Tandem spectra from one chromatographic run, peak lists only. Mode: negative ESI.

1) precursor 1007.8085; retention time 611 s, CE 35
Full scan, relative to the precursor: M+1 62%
High, 20-100%: 100.8940; 121.0827; 129.0103; 131.9494; 137.1568; 267.7562; 278.1556; 283.9735; 374.2408; 446.7144; 600.5287; 671.8691

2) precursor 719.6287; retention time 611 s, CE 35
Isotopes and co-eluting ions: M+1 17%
High, 20-100%: 627.5245; 673.5656
Mid, 5-20%: 634.6144; 655.5554

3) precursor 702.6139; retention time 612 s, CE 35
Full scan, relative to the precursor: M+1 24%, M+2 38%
High, 20-100%: 107.0022; 110.0738; 112.0124; 117.0462; 143.1821; 333.9430; 393.7788; 467.5358; 496.1068; 503.6011; 644.1346

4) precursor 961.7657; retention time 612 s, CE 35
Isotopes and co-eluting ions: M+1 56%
High, 20-100%: 110.9714; 218.2087; 246.2119; 299.2563; 325.2600; 343.9896; 558.2048; 575.7159; 616.1688

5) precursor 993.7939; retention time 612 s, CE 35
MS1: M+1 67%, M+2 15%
High, 20-100%: 107.9905; 109.9772; 124.9060; 138.8428; 179.8616; 277.8100; 393.4256; 596.4771; 622.3737; 848.2806

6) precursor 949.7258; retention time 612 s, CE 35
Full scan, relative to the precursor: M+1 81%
High, 20-100%: 97.8658; 126.1325; 130.9631; 135.1049; 149.0776; 319.3298; 341.7300; 376.6594; 438.8293; 447.8932; 450.9775; 881.8466; 903.7291

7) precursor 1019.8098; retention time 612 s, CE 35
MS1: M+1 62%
High, 20-100%: 99.0673; 100.8605; 104.9212; 108.1094; 111.8974; 145.9457; 146.9252; 153.8947; 159.8944; 160.0255; 250.0179; 359.4125; 360.9686; 413.6716; 466.4529; 475.2799; 735.1830; 783.1259; 993.6227

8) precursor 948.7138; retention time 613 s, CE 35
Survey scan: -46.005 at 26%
High, 20-100%: 115.8905; 149.0789; 150.0008; 157.8355; 172.8365; 206.9739; 217.1273; 246.0294; 253.9979; 311.7079; 381.4223; 653.7597

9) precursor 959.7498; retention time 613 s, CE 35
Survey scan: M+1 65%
High, 20-100%: 96.9594; 261.9684; 291.3580; 353.0159; 696.1788; 796.1816; 913.7493

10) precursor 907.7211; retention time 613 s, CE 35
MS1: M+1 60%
High, 20-100%: 100.9240; 115.0161; 140.8556; 148.1520; 529.2419; 539.5193

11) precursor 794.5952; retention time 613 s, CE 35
High, 20-100%: 100.9330; 115.9202; 158.9746; 205.2303; 239.1453; 317.3620; 487.9200; 658.5588
Mid, 5-20%: 88.0979; 153.9422; 168.9065; 171.0423; 220.8442

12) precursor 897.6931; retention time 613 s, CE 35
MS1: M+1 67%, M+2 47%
High, 20-100%: 107.0683; 109.8418; 127.0158; 138.1272; 156.1401; 157.1376; 157.8092; 175.9533; 196.0334; 214.0955; 349.8670; 477.8077; 851.5750; 866.3069

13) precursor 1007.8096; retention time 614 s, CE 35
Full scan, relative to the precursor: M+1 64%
High, 20-100%: 154.9528; 162.1161; 169.0948; 169.8094; 180.0704; 181.8876; 193.2014; 221.0661; 255.2336; 279.7191; 338.6606; 393.8784; 446.8381; 448.4440; 569.6804; 630.5665; 700.2083

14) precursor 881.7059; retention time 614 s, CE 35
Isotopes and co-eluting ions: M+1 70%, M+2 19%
High, 20-100%: 169.0717; 467.2485; 701.5606; 702.5632; 703.5618; 745.6086; 767.5901; 835.6570
Mid, 5-20%: 98.0939; 98.9237; 126.9294; 127.9489; 141.0159; 151.9156; 408.4854; 415.9119; 445.2097

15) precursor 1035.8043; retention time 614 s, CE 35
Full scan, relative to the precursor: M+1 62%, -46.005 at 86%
High, 20-100%: 100.8727; 132.0785; 166.8395; 201.1785; 397.2711; 496.2829; 503.9704; 563.9441; 576.6016

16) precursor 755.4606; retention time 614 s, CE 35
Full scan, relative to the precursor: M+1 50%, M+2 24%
High, 20-100%: 577.3582; 619.4056; 709.4543
Mid, 5-20%: 195.8518; 239.2472; 421.3886; 463.2717; 647.5657
Low, 0-5%: 144.1752; 160.9633

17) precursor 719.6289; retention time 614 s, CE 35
High, 20-100%: 627.5232; 655.5565; 673.5658
Mid, 5-20%: 83.8755; 88.0970; 88.8815; 108.0782; 139.9251; 216.8994; 220.0281; 271.3152; 308.3289; 349.1340; 420.7764; 489.2251; 541.5865; 551.3370; 629.5205; 645.5326; 715.2286

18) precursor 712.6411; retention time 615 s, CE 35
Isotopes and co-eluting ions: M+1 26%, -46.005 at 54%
High, 20-100%: 602.3313; 666.6426
Mid, 5-20%: 158.0157; 179.9278; 325.7487; 342.1887; 398.8374

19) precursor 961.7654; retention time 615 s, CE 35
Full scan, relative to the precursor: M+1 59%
High, 20-100%: 99.0820; 100.0049; 110.1134; 160.9643; 203.9791; 253.2156; 254.0253; 355.9099; 399.2763

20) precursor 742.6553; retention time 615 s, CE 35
High, 20-100%: 514.6620; 532.5721; 687.2626; 696.6497
Mid, 5-20%: 103.9448; 119.0461; 154.9385; 174.1501

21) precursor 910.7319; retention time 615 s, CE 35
High, 20-100%: 93.0178; 97.9423; 125.0146; 133.1299; 255.9113; 314.8517; 349.3050; 359.1805; 370.2550; 446.0161

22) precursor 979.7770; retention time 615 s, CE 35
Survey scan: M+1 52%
High, 20-100%: 933.6673
Mid, 5-20%: 121.0473; 158.8169; 281.2468; 325.3820; 738.7680; 801.5706; 903.6168
Low, 0-5%: 101.0207; 104.0641; 115.8673; 135.0099; 152.8183; 157.1858

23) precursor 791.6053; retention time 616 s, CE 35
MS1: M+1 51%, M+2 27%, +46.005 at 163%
High, 20-100%: 627.5195; 655.5497; 745.5991
Mid, 5-20%: 199.1148; 238.9132; 259.3146; 268.1657; 377.3777; 413.8551; 557.4258; 689.7383; 699.5576; 745.3945
Low, 0-5%: 91.0632; 92.8700; 113.1398; 123.0484

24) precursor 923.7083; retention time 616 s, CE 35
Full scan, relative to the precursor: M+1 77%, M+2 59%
High, 20-100%: 224.8555; 247.2280; 280.1084; 414.3595; 743.6080; 745.6141; 877.6990; 887.1460

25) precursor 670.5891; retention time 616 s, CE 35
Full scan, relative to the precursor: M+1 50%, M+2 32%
High, 20-100%: 173.4006; 173.4097
Mid, 5-20%: 121.6352; 150.5755; 223.3737; 232.3141; 243.4279; 272.5261; 367.6423; 381.5052; 416.5325; 423.8565

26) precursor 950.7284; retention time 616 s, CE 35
High, 20-100%: 173.4068
Mid, 5-20%: 133.2292; 261.4110
Low, 0-5%: 101.8640; 110.0785; 113.6625; 128.4325; 134.4105; 144.1451; 153.6096

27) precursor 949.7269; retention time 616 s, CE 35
High, 20-100%: 120.9909; 185.1183; 314.9361; 404.4463; 416.7461; 531.2068; 559.9531; 735.2872; 878.0757

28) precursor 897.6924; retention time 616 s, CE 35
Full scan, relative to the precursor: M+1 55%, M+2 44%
High, 20-100%: 172.9608; 176.1407; 185.1321; 380.2338; 631.1425; 851.5749; 854.1429

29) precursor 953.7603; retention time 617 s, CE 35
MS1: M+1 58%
High, 20-100%: 95.9013; 95.9557; 127.0515; 132.8769; 134.1193; 255.2313; 281.2475; 322.2848; 801.4613; 845.8045; 891.2293

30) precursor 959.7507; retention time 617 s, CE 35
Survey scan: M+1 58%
High, 20-100%: 96.0639; 96.9594; 155.0817; 166.1330; 217.0903; 225.2763; 259.7110; 332.0309; 333.3074; 385.0687; 400.0093

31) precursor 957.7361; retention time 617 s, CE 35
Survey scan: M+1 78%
High, 20-100%: 440.2012; 546.4860; 615.7948; 779.5400; 821.5817; 911.6440; 937.9333
Mid, 5-20%: 138.0871; 150.0449; 213.2426; 215.7671; 276.9193; 283.0433; 320.6718

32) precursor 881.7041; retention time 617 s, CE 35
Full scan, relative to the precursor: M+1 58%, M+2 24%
High, 20-100%: 247.7667; 263.2825; 319.1244; 363.8387; 377.4503; 701.5573; 702.5560; 703.5604; 743.6044; 744.6076; 745.6068; 835.6580
Mid, 5-20%: 96.0533; 140.0166

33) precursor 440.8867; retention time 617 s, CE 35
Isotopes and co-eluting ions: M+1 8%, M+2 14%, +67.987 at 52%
High, 20-100%: 146.9605; 174.9552; 304.9124
Mid, 5-20%: 152.8919; 349.9551; 378.3629
Low, 0-5%: 192.1732; 213.8100; 216.8364; 357.1468

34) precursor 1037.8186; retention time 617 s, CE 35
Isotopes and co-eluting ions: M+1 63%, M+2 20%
High, 20-100%: 110.0791; 137.8858; 138.1288; 176.9467; 229.0072; 347.8075; 541.6526; 611.8316; 776.5630

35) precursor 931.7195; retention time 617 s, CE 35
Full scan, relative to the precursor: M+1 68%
High, 20-100%: 777.5478; 795.5599; 867.5951
Mid, 5-20%: 99.9268; 111.0682; 115.8942; 215.7703

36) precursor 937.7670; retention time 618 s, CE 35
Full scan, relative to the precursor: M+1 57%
High, 20-100%: 891.6208
Mid, 5-20%: 759.5236; 801.5726; 875.5931
Low, 0-5%: 384.0119; 578.1770; 696.8478; 765.6345

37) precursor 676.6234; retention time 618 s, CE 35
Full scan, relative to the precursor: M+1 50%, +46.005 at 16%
High, 20-100%: 173.4074
Mid, 5-20%: 86.7357; 120.8633; 125.3702; 137.5756; 142.3150; 145.9736

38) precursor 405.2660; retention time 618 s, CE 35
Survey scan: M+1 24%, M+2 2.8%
High, 20-100%: 331.2658
Mid, 5-20%: 313.2555; 359.2605

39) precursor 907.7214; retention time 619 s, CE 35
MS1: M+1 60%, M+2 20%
High, 20-100%: 95.9618; 98.0376; 129.0858; 165.9154; 168.1459; 168.7948; 236.0874; 259.8111; 268.8915; 287.1285; 294.7047; 413.4491; 423.9087; 552.2419; 803.9838; 855.2862; 862.6321

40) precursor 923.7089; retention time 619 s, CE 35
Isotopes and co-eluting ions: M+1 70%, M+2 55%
High, 20-100%: 136.1519; 150.8664; 238.9510; 296.8317; 338.3506; 387.9463; 590.7397; 604.3766; 621.6016; 654.6120; 675.0021; 743.6057; 744.6066; 745.6069; 877.7080
Mid, 5-20%: 156.9639

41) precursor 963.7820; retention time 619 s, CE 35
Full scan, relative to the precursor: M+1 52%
High, 20-100%: 107.1472; 159.0619; 186.1078; 237.9244; 247.0684; 354.1642; 390.4363; 575.1449; 689.0220; 727.0695; 884.7856; 891.9153; 952.2634

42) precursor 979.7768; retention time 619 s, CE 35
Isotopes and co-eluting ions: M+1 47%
High, 20-100%: 933.6667
Mid, 5-20%: 207.9687; 281.2471; 515.0148; 631.7421; 763.5655; 801.5679; 886.3380
Low, 0-5%: 98.8848; 108.0636; 196.8689; 225.1733

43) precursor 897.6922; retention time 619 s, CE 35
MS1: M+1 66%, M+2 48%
High, 20-100%: 258.2396; 285.0596; 393.4385; 851.5746
Mid, 5-20%: 99.8528; 238.0433

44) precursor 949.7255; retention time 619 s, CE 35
High, 20-100%: 103.8945; 125.9357; 165.8584; 176.9964; 229.1038; 239.8315; 291.1948; 328.8201; 386.2526; 428.4137; 438.7495; 625.0751; 829.2657

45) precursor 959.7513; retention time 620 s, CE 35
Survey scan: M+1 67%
High, 20-100%: 96.9594; 189.2404; 210.2536; 243.1603; 281.2473; 287.7832; 317.9415; 895.7457

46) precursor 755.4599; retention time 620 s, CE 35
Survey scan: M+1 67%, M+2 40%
High, 20-100%: 577.3578; 619.4048; 709.4540
Mid, 5-20%: 182.0834; 212.9046; 244.8674
Low, 0-5%: 85.9391; 89.9828; 113.1516; 121.9694; 246.2533; 287.2343

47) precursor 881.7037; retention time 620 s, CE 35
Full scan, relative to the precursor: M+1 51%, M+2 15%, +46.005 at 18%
High, 20-100%: 432.9432; 444.8682; 701.5624; 703.5630; 745.6080; 835.6569
Mid, 5-20%: 133.9815; 168.1072; 172.1507; 181.1550; 203.1273; 382.9006

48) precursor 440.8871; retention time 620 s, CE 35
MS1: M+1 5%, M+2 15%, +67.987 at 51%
High, 20-100%: 146.9604; 174.9552; 304.9127
Mid, 5-20%: 74.9185; 176.2105; 250.2352; 267.2540; 336.8524; 393.0291; 400.7676

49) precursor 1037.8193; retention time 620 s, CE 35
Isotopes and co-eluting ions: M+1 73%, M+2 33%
High, 20-100%: 191.2307; 193.8369; 215.1630; 394.0009; 502.3384; 525.9794; 616.4883; 647.7786; 790.8572; 1028.6115

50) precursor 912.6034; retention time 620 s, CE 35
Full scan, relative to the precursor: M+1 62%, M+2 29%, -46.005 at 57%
High, 20-100%: 776.5474; 866.5969
Mid, 5-20%: 371.1486; 596.7360; 850.5670
Low, 0-5%: 98.9243; 111.9959; 130.0412; 134.9812; 188.0690; 193.1922; 257.0461; 257.9601; 697.1476; 705.9633; 743.5313

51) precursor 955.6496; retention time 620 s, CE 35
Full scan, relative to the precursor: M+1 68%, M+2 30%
High, 20-100%: 777.5436; 909.6451
Mid, 5-20%: 819.5792
Low, 0-5%: 107.9966; 118.9688; 127.8482; 131.9786; 157.0312; 160.8319; 176.9766; 249.7522; 280.8472; 281.6876; 417.3143; 435.6792; 531.0641; 726.1336; 878.1309; 908.6557; 916.0198; 930.2939

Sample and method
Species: Homo sapiens
Acquired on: Obitrap ID-X Tribrid
Method: HILIC, negative ESI, metabolomics
Clinical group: deceased body donor
Decomposition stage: Fresh
Time: 2-10 days (fresh, pre-placement)
Material: tibial bone
Dataset: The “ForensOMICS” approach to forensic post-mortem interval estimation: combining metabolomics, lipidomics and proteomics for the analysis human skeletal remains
